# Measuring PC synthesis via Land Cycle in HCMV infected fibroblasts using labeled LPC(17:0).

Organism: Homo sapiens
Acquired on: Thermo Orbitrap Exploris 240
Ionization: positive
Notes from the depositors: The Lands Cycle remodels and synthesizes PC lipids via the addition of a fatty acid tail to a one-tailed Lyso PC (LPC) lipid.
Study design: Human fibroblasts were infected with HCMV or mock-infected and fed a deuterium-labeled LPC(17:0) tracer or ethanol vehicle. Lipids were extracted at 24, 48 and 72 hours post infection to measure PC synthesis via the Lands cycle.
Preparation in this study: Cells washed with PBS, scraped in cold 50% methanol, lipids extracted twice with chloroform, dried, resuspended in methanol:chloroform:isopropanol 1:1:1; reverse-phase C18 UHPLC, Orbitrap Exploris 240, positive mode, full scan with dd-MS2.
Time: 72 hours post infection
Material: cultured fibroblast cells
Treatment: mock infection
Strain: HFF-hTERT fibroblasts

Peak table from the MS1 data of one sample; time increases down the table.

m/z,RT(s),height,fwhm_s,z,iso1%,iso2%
399.2507,1602,4.4e4,13,-,-,-
716.4371,1602,4.0e4,16,-,-,-
674.5050,1602,1.0e5,10,-,-,-
952.5778,1602,6.3e4,9,-,-,-
610.4102,1602,5.6e4,10,1,61,-
335.2792,1602,5.4e4,9,-,-,-
643.3459,1602,4.7e4,9,-,-,-
542.4261,1603,1.5e5,15,1,29,-
586.4523,1603,1.2e5,14,1,41,-
573.3584,1603,5.1e4,6,2,79,-
595.3713,1603,4.9e4,11,2,75,-
722.5050,1603,4.4e4,7,-,-,-
579.2717,1603,4.2e4,6,-,-,-
440.3581,1604,9.6e4,16,1,22,-
630.4786,1604,9.2e4,15,-,-,-
644.4944,1604,5.9e4,12,-,-,-
551.3442,1604,5.7e4,5,-,-,-
498.4000,1604,1.2e5,18,-,-,-
425.2144,1604,8.9e4,15,-,-,-
642.3424,1604,6.5e4,14,-,-,-
678.4786,1604,4.1e4,13,-,-,-
702.3995,1605,8.5e4,10,-,-,-
414.2637,1605,8.1e4,12,-,-,-
556.4417,1605,7.5e4,11,-,-,-
600.4678,1605,7.0e4,13,1,54,-
571.4609,1605,5.3e4,11,-,-,-
634.4524,1605,5.2e4,6,-,-,-
996.6045,1605,4.7e4,8,1,75,-
776.4737,1605,4.4e4,11,-,-,-
430.2588,1605,4.1e4,16,1,45,-
504.3532,1606,7.1e4,12,-,-,-
590.4262,1606,6.3e4,6,-,-,-
908.5521,1606,6.2e4,10,1,61,-
762.4575,1606,5.7e4,9,-,-,-
688.5206,1606,4.7e4,11,-,-,-
707.3559,1606,4.5e4,13,-,-,-
228.2322,1606,4.0e4,26,-,-,-
512.4157,1606,9.5e4,14,-,-,-
658.5100,1606,8.9e4,13,1,46,-
396.3321,1606,6.5e4,15,-,-,-
454.3738,1607,1.0e5,13,-,-,-
519.2610,1607,6.8e4,9,-,-,-
403.2327,1607,1.2e5,15,1,24,-
702.5362,1607,6.6e4,9,-,-,-
864.5258,1607,6.6e4,9,1,57,-
490.3163,1607,5.0e4,17,-,-,-
492.3234,1608,6.9e4,8,-,-,-
615.4872,1608,4.8e4,14,-,-,-
410.3476,1609,7.6e4,18,-,-,-
475.2971,1609,1.6e5,9,1,39,-
570.4575,1609,1.5e5,13,-,-,-
497.2790,1609,8.5e4,11,1,40,-
355.0699,1609,7.8e4,34,-,-,-
576.4175,1609,5.4e4,9,-,-,-
671.5321,1609,5.2e4,8,-,-,-
358.3680,1610,1.5e5,14,1,29,-
614.4835,1610,1.4e5,14,-,-,-
468.3895,1610,7.2e4,12,1,24,-
527.4345,1610,6.1e4,11,-,-,-
820.4997,1610,5.3e4,12,1,66,-
716.5520,1610,4.8e4,13,-,-,-
424.3632,1610,4.7e4,13,-,-,-
500.3944,1611,2.8e5,13,1,30,-
430.3891,1611,6.7e4,11,-,-,-
349.2949,1611,4.0e4,23,-,-,-
672.5260,1612,5.2e4,8,-,-,-
526.4312,1613,1.6e5,15,-,-,-
482.4051,1613,1.4e5,16,1,26,-
628.4992,1613,1.0e5,11,1,34,-
584.4729,1616,9.3e4,13,1,49,-
251.0468,1616,8.7e4,22,-,-,-
420.3324,1616,4.3e4,16,-,-,-
496.4207,1616,1.2e5,14,-,-,-
438.3789,1616,1.1e5,15,1,28,-
452.3945,1616,9.4e4,12,1,35,-
622.5152,1618,9.1e4,6,1,48,-
394.3528,1618,5.4e4,15,-,-,-
540.4468,1618,1.2e5,15,-,-,-
659.4818,1619,4.2e4,4,-,-,-
396.3472,1619,5.6e4,17,-,-,-
637.4681,1619,5.1e4,4,2,64,-
628.1944,1621,6.9e4,5,1,45,-
593.4423,1621,5.8e4,4,2,62,-
615.4555,1621,4.7e4,11,2,93,-
278.2454,1621,3.0e5,18,-,-,-
398.3630,1622,3.9e5,14,1,29,-
380.3523,1622,8.8e4,13,1,33,-
372.3472,1622,5.6e4,18,-,-,-
425.1742,1622,5.0e4,55,-,-,-
571.4289,1622,4.9e4,6,2,59,-
313.2737,1623,1.1e5,14,-,-,-
331.2844,1623,6.9e4,10,-,-,-
408.3684,1623,4.2e4,10,-,-,-
282.2791,1623,7.4e4,16,-,-,-
279.2487,1624,5.9e4,16,-,-,-
353.2662,1624,1.8e5,13,1,28,-
538.1631,1624,5.2e4,5,-,-,-
527.4024,1625,4.1e4,5,2,55,-
420.3447,1626,1.0e5,13,-,-,-
283.2632,1627,4.9e4,9,-,-,-
